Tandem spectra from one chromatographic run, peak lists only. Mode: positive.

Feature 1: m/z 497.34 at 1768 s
227.201  100.00
184.073  76.27
104.107  35.57
228.204  18.48
185.077  5.00
103.076  4.19
478.329  3.65

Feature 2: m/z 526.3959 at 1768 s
227.201  100.00
228.204  24.55
89.060  12.18
133.086  4.40
59.050  3.50

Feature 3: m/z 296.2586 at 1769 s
95.086  100.00
81.071  95.41
109.102  71.24
67.055  50.49
69.071  41.26
83.086  38.06
123.117  37.65
121.101  32.57
97.102  27.15
135.117  26.56
107.086  22.55
93.071  21.92
57.071  19.80
100.076  18.15

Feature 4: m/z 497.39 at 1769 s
227.200  100.00
184.073  75.88
104.107  35.69
228.204  16.92
185.077  5.40
103.076  4.32
478.329  3.51

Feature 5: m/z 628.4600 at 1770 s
227.200  100.00
228.204  16.31
103.076  11.24
149.023  3.03

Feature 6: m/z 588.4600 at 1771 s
309.203  100.00
149.023  34.47
157.086  30.42
227.200  22.02
228.204  18.80
310.207  18.09
177.055  9.80
229.207  8.44
175.097  6.32
133.086  6.19
175.133  5.10
157.122  4.44
150.027  3.99
129.055  3.80

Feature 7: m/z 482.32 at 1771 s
227.200  100.00
184.073  44.09
228.204  28.17
104.107  20.47
133.086  6.11
113.060  4.58

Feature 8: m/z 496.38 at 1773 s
227.200  100.00
184.073  77.69
104.107  35.42
228.204  15.83
185.077  4.27
103.076  4.18
133.086  3.32
478.328  3.23
125.000  3.16

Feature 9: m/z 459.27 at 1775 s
236.149  100.00
442.352  50.49
125.000  30.74
133.086  24.05
169.026  15.52
443.356  15.06
135.081  14.38
144.102  9.91
237.152  9.28
123.117  6.26
277.162  5.98
457.310  5.81
295.172  4.86
121.065  3.57

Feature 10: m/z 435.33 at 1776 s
227.201  100.00
228.204  15.87
98.985  11.03
157.084  8.86
133.086  6.37
357.261  5.82
119.086  4.30

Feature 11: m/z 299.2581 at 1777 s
95.086  100.00
81.071  84.72
69.071  70.65
109.102  70.46
83.086  65.33
57.071  47.63
67.055  44.58
97.102  44.07
123.117  35.82
71.086  31.25
133.101  27.25
55.055  26.10
121.101  26.00
100.076  25.29

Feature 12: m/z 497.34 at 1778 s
227.200  100.00
184.073  79.83
104.107  34.57
228.204  18.24
185.077  5.30
103.076  4.14
478.328  3.12

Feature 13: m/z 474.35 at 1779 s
236.149  100.00
456.368  46.44
133.086  18.01
457.372  14.44
237.153  11.41
144.102  10.94
135.081  10.01
117.091  8.09
295.172  5.15
115.076  4.32
123.117  4.19
177.112  3.53
177.088  3.27
99.081  3.15

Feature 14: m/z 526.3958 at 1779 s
227.201  100.00
228.204  22.38
89.060  11.89
133.086  4.22

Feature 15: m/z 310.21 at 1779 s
116.053  100.00
149.023  37.13
150.027  30.64
88.022  18.33
148.025  8.06
178.058  5.46
310.207  5.28
177.055  4.31
71.086  3.88
151.028  3.62
89.060  3.13

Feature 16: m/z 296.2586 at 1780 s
95.086  100.00
81.071  86.38
109.102  62.40
100.076  60.25
69.071  46.04
67.055  42.72
83.086  42.43
123.117  37.96
121.101  32.23
97.102  30.08
135.117  27.15
240.105  25.59
107.086  25.54
93.071  21.29

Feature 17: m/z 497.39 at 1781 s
227.200  100.00
184.073  60.30
104.107  29.91
228.204  17.97
103.076  3.82
185.077  3.67
478.329  3.17

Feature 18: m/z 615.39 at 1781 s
227.200  100.00
309.203  29.81
228.204  27.91
329.172  11.07
229.207  8.05
149.023  6.63
133.086  5.76
310.207  5.53

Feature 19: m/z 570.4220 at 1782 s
227.201  100.00
228.204  19.40
89.060  12.54
133.086  4.37
59.050  3.75

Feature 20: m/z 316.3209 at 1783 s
316.321  100.00
106.087  34.42
57.071  33.28
95.086  32.54
71.086  30.10
69.071  22.69
81.070  20.97
85.102  18.55
109.102  17.79
83.086  17.41
88.076  15.61
97.102  12.61
67.055  8.61
123.117  8.08

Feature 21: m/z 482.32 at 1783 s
227.200  100.00
184.073  34.81
228.204  25.56
104.107  15.99
133.086  5.03
113.060  3.59

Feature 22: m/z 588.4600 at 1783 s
309.203  100.00
149.023  54.54
227.201  38.26
228.204  32.79
157.086  32.03
310.207  19.01
177.055  15.61
229.207  13.17
175.133  8.92
133.086  8.31
175.097  7.86
157.123  6.90
150.027  5.58
318.240  4.19

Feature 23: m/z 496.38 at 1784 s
227.201  100.00
184.073  70.61
104.107  33.69
228.204  16.81
185.077  4.37
103.076  4.07
478.328  3.61

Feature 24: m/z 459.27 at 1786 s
236.149  100.00
442.352  48.63
125.000  26.37
133.086  20.10
135.081  14.31
443.356  14.31
169.026  12.10
457.310  10.33
144.102  10.20
237.152  8.41
295.172  5.66
121.065  5.27
277.162  4.92
117.091  4.83

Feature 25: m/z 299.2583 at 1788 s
95.086  100.00
81.071  82.67
69.071  69.43
109.102  67.72
83.086  63.43
57.071  49.76
97.102  46.80
67.055  43.29
123.117  32.47
71.086  30.35
133.101  26.56
121.101  25.59
55.055  23.75
107.086  23.25

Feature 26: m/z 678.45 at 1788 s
678.448  100.00
175.133  19.29
157.122  11.10
233.173  5.18
247.206  3.98
291.235  3.94
227.200  2.81
401.265  2.66
228.204  2.08
147.080  1.11

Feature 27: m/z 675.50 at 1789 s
227.200  100.00
228.204  65.97
229.206  8.28
175.133  4.07

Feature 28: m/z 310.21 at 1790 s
116.053  100.00
149.023  21.78
88.022  18.33
150.027  17.96
148.025  8.58
178.058  3.09

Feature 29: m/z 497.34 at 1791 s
227.200  100.00
184.073  61.18
104.107  26.68
228.204  17.19
103.076  4.18
185.077  4.08

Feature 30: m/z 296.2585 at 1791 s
95.086  100.00
81.071  91.80
109.102  70.26
67.055  48.83
69.071  40.38
123.117  38.77
83.086  36.99
121.101  34.06
97.102  28.74
135.117  26.42
107.086  22.84
93.070  21.33
133.101  18.40
147.117  17.55

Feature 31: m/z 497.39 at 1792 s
227.201  100.00
184.073  66.94
104.107  31.10
228.204  17.44
185.077  5.34
103.076  3.88
478.328  3.31
133.086  3.16

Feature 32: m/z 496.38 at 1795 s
227.200  100.00
184.073  58.89
104.107  27.34
228.204  16.69
103.076  4.31
185.077  4.04
478.329  3.18

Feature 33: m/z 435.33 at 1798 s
227.201  100.00
228.204  16.88
98.985  9.71
157.084  8.11
133.086  5.62
357.261  5.23
195.084  3.65
119.086  3.36

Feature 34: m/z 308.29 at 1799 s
149.023  100.00
177.055  16.59
150.027  10.13
116.053  6.74
71.086  5.09

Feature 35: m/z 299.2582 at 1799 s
95.086  100.00
81.071  85.16
69.071  75.39
109.102  66.75
83.086  58.64
97.102  53.52
67.055  44.63
57.071  38.96
123.117  32.13
71.086  30.18
121.102  28.17
133.101  26.32
107.086  25.27
55.055  24.58

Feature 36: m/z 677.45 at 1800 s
677.444  100.00
175.133  37.38
157.122  21.44
233.175  10.74
291.234  6.30
227.200  6.03
247.206  6.02
228.204  5.65
159.138  4.32
176.136  4.11
229.206  3.44
309.227  3.04
251.185  1.92
483.189  1.82

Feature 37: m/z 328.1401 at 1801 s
98.985  100.00
116.053  25.71
328.140  10.95
164.020  9.90
149.096  3.10

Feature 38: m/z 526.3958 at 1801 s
227.201  100.00
228.204  23.52
89.060  10.97
133.086  4.21
59.050  3.37

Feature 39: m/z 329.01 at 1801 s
98.985  100.00
116.053  13.02
164.020  8.81
174.992  8.39
176.989  3.16

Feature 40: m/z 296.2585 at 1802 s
95.086  100.00
81.071  96.73
109.102  66.99
67.055  44.87
69.071  43.14
83.086  37.38
123.117  36.43
121.102  31.20
97.102  29.39
135.117  28.44
100.076  27.15
107.086  23.90
93.070  22.62
147.117  17.86

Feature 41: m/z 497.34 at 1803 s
227.200  100.00
184.073  72.95
104.107  33.06
228.204  17.05
185.077  4.69
103.076  4.32
133.086  3.31

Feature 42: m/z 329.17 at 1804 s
98.985  100.00
116.053  20.36
164.020  11.90
174.992  9.09
176.989  3.59

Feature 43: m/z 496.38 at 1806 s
227.200  100.00
184.073  57.03
104.107  26.39
228.204  15.89
103.076  4.24
185.077  3.67

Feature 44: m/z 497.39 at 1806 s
227.200  100.00
184.073  63.09
104.107  30.05
228.204  17.19
185.077  5.27
103.076  4.14
478.328  3.43

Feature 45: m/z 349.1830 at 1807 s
185.063  100.00
143.053  16.19
186.066  10.48
187.058  4.05
95.086  3.60
57.071  3.11
109.102  3.11

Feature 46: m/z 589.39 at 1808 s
589.392  100.00
309.203  47.19
157.086  25.49
310.207  11.13
149.023  9.66
133.086  7.35
228.204  6.16
227.201  5.75
175.097  5.62
175.133  5.40
291.232  5.19
157.122  3.39
129.055  3.19
247.206  3.12

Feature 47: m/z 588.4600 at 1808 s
309.203  100.00
227.201  82.23
228.204  76.42
149.023  51.27
229.207  33.57
157.086  28.96
310.206  18.38
177.055  14.87
133.086  14.32
291.232  11.36
175.133  9.16
157.122  8.27
247.206  8.20
175.097  5.93

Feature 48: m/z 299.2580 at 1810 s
95.086  100.00
81.071  92.14
69.071  73.93
109.102  67.24
83.086  63.77
97.102  49.93
67.055  46.88
57.071  41.31
123.117  31.74
71.086  31.25
121.101  30.83
133.101  29.57
107.086  24.93
89.060  23.03

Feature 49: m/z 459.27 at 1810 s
236.149  100.00
442.352  51.37
125.000  24.37
133.086  21.62
135.081  15.32
443.356  13.13
169.026  12.89
144.102  10.19
457.313  10.06
117.091  8.56
237.153  8.04
277.162  5.75
121.065  4.79
115.076  4.62

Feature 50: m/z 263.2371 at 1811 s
95.086  100.00
81.071  87.40
109.102  68.55
67.055  52.44
141.959  40.01
123.117  35.86
57.071  35.33
263.237  32.06
159.969  28.25
121.101  22.74
71.086  22.40
107.086  21.02
93.070  20.87
69.071  20.72

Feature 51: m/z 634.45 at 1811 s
133.086  100.00
291.231  90.58
247.205  71.41
329.172  63.26
165.091  30.02
302.244  25.98
353.266  25.38
227.200  22.61
357.203  22.04
228.204  21.87
149.023  19.50
239.107  18.75
177.112  18.52
147.081  17.99

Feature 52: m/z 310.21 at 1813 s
116.053  100.00
149.023  30.20
150.027  26.49
88.022  18.52
148.025  8.27
175.112  5.62
178.058  4.35
310.207  4.17
177.055  3.88
151.029  3.18

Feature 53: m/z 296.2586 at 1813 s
95.086  100.00
81.070  85.79
109.102  66.75
67.055  48.14
123.117  37.79
69.071  34.03
121.101  32.62
83.086  29.93
135.117  25.37
97.102  24.37
107.086  22.92
93.070  20.54
149.133  15.97
147.117  15.81

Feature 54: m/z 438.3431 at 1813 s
227.201  100.00
228.204  20.46
89.060  11.87
57.071  4.50
133.086  4.19
71.086  3.67

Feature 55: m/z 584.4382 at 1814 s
227.201  100.00
228.204  15.70
59.050  13.09
103.076  12.27

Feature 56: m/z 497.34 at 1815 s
227.200  100.00
184.073  48.54
104.107  22.19
228.204  18.13
103.076  3.68
185.077  3.27

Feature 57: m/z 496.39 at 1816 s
227.201  100.00
184.073  51.22
104.107  23.33
228.204  15.77
103.076  3.86
185.077  3.16

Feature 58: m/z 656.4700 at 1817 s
227.201  100.00
228.204  17.49
429.233  10.83
581.243  6.85
149.023  3.74
525.180  3.63
582.246  3.37
175.133  3.00

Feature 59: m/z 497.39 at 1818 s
227.200  100.00
184.073  45.97
104.107  21.04
228.204  17.21
103.076  4.73
185.077  3.38

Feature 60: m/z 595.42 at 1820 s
309.203  100.00
227.200  30.25
285.009  27.69
310.207  17.91
299.061  15.87
355.070  11.98
318.240  10.69
286.010  10.07
239.095  9.83
287.007  6.76
356.071  6.00
300.062  5.59
133.086  5.42
167.056  5.22

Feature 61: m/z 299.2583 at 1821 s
95.086  100.00
81.071  87.01
69.071  74.66
109.102  74.27
83.086  60.99
97.102  50.05
67.055  43.12
57.071  40.77
71.086  31.05
123.117  30.66
133.101  29.59
121.101  27.66
135.117  25.22
55.055  24.22

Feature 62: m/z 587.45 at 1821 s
227.200  100.00
228.204  70.80
229.207  9.27
309.203  6.32
149.023  3.18

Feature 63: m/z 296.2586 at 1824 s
95.086  100.00
81.071  89.31
109.102  71.44
67.055  48.73
69.071  43.95
83.086  39.89
123.117  39.38
121.101  34.42
97.102  31.74
107.086  28.59
135.117  28.30
93.070  25.71
147.117  19.63
133.101  18.87

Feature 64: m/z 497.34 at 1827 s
227.200  100.00
184.073  47.39
104.107  21.74
228.204  17.14
103.076  4.60
185.077  3.43

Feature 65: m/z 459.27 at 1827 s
236.149  100.00
442.353  47.95
125.000  19.89
133.086  18.81
135.081  14.44
443.356  12.93
144.102  10.47
169.026  8.75
237.152  7.79
457.314  7.38
121.065  4.94
277.162  4.86
295.172  4.49
117.092  4.22

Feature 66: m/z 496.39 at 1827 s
227.201  100.00
184.073  57.91
104.107  26.68
228.204  15.89
103.076  4.08
185.077  3.78

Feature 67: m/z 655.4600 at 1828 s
227.201  100.00
429.233  20.73
228.204  17.74
581.243  15.58
525.180  9.77
582.247  7.23
430.236  5.68
195.084  5.23
149.023  5.16
375.198  4.40
175.133  4.26
416.148  3.38

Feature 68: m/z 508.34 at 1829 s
184.073  100.00
227.200  42.87
255.232  14.23
228.232  5.95
228.204  4.99
133.086  4.26
492.345  4.18
125.000  4.10
135.081  3.08

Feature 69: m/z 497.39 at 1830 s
227.200  100.00
184.073  58.25
104.107  26.15
228.204  17.61
103.076  4.16
185.077  3.75

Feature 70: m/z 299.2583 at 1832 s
95.086  100.00
81.071  86.72
109.102  74.37
69.071  73.00
83.086  64.79
97.102  51.76
57.071  45.00
67.055  43.95
71.086  36.04
123.117  35.18
133.101  33.98
121.102  29.69
107.086  24.79
135.117  24.76

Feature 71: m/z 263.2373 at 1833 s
95.086  100.00
81.071  94.73
109.102  75.98
67.055  57.86
123.117  34.91
263.237  29.66
57.071  27.03
141.959  26.68
121.101  24.34
93.071  23.46
107.086  20.15
69.071  19.35
159.969  18.51
83.086  17.41

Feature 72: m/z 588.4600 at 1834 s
309.203  100.00
227.201  67.72
228.204  58.06
149.023  46.02
157.086  29.57
229.207  21.94
310.207  18.01
133.086  12.74
177.054  11.97
291.232  9.80
247.206  7.62
175.096  6.54
157.122  5.17
129.055  5.06

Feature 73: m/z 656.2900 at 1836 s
227.201  100.00
429.233  28.15
228.204  16.39
581.243  10.28
430.236  7.69
525.180  6.64
195.084  6.30
149.023  4.65
582.246  3.94
416.148  3.63

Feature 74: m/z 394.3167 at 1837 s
227.200  100.00
228.204  18.42
177.164  10.80
89.060  9.30
259.242  4.79
189.164  4.35
149.023  4.00
57.071  3.55
173.133  3.11

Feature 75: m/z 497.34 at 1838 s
227.201  100.00
184.073  44.92
104.108  20.94
228.204  17.54
103.076  4.12
185.077  3.06

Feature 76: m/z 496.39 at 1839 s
227.201  100.00
184.073  47.58
104.107  20.85
228.204  16.17
103.076  3.86

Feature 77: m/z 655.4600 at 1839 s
227.201  100.00
429.233  34.69
581.243  19.89
228.204  15.80
525.180  10.85
430.237  9.44
582.247  8.34
195.084  7.75
416.148  5.18
175.133  4.25
526.183  4.06
149.023  3.30

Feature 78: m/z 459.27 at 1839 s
236.149  100.00
442.353  48.73
133.086  16.83
125.000  15.73
443.355  13.51
457.312  11.73
135.081  11.65
144.102  11.01
237.153  8.49
169.026  8.04
121.065  6.13
277.162  5.41
165.091  4.71
295.173  4.68

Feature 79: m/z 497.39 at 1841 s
227.201  100.00
184.073  30.93
228.204  18.49
104.108  13.32
103.076  4.14

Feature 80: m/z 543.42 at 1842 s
227.200  100.00
228.204  76.90
229.206  9.39

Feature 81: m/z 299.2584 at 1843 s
95.086  100.00
81.071  83.45
69.071  79.69
109.102  66.85
83.086  63.04
97.102  50.93
67.055  43.75
57.071  43.29
123.117  36.04
121.102  34.79
71.086  31.93
133.101  31.10
55.055  25.90
107.086  24.45

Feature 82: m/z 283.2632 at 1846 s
95.086  100.00
81.071  93.65
69.071  89.65
83.086  78.52
109.102  61.91
57.071  57.37
97.102  55.42
96.089  45.31
67.055  40.14
71.086  36.87
82.074  35.84
55.055  34.99
110.105  33.33
123.117  32.62

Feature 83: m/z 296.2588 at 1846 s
95.086  100.00
81.071  94.53
109.102  67.68
67.055  48.39
69.071  46.26
83.086  42.29
123.117  36.33
121.101  34.08
97.102  30.91
135.117  27.76
93.070  25.81
107.086  25.59
133.101  20.80
147.117  20.64

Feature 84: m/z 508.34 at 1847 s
184.073  100.00
227.200  37.18
255.231  14.07
228.232  5.99
133.086  4.28
492.344  4.11
125.000  3.74
508.334  3.48
228.204  3.47
313.273  3.25

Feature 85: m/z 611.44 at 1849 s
227.200  100.00
228.204  15.73
157.086  14.99
149.023  8.93
309.203  4.98
285.010  4.47
177.055  4.17
355.070  3.78
175.097  3.09

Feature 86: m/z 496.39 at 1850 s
227.201  100.00
184.073  31.27
228.204  16.66
104.107  13.21
103.076  3.96

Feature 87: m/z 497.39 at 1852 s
227.200  100.00
184.073  24.45
228.204  17.33
104.107  10.42
103.076  3.61

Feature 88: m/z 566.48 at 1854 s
227.201  100.00
157.086  15.47
228.204  12.72

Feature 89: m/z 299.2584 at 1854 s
95.086  100.00
81.071  89.26
69.071  75.24
83.086  71.24
109.102  68.65
97.102  54.64
67.055  43.73
57.071  42.11
133.101  37.30
123.117  35.03
121.101  32.30
71.086  31.37
135.117  29.32
107.086  24.88

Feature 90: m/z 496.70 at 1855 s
227.200  100.00
184.073  16.85
228.204  16.80
104.107  7.20
103.076  4.58

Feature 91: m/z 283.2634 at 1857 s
95.086  100.00
81.071  83.40
69.071  82.86
83.086  72.95
109.102  57.86
57.071  53.52
97.102  49.61
67.055  44.31
96.089  41.50
71.086  35.11
82.074  32.89
110.105  32.86
55.055  30.81
123.117  29.83

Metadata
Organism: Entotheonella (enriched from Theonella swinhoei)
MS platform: Q Exactive
Preparation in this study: Whole sponge extracts and extracts of Entotheonella-enriched cell fractions from differential centrifugation; UPLC-MS/MS or nanoLC-MS/MS on a Q Exactive.
Study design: Extracts of the marine sponge Theonella swinhoei (yellow chemotype) were compared with extracts of Entotheonella-enriched cell fractions obtained by differential centrifugation. The aim was to show which sponge natural products are associated with the Entotheonella symbiont.
Title: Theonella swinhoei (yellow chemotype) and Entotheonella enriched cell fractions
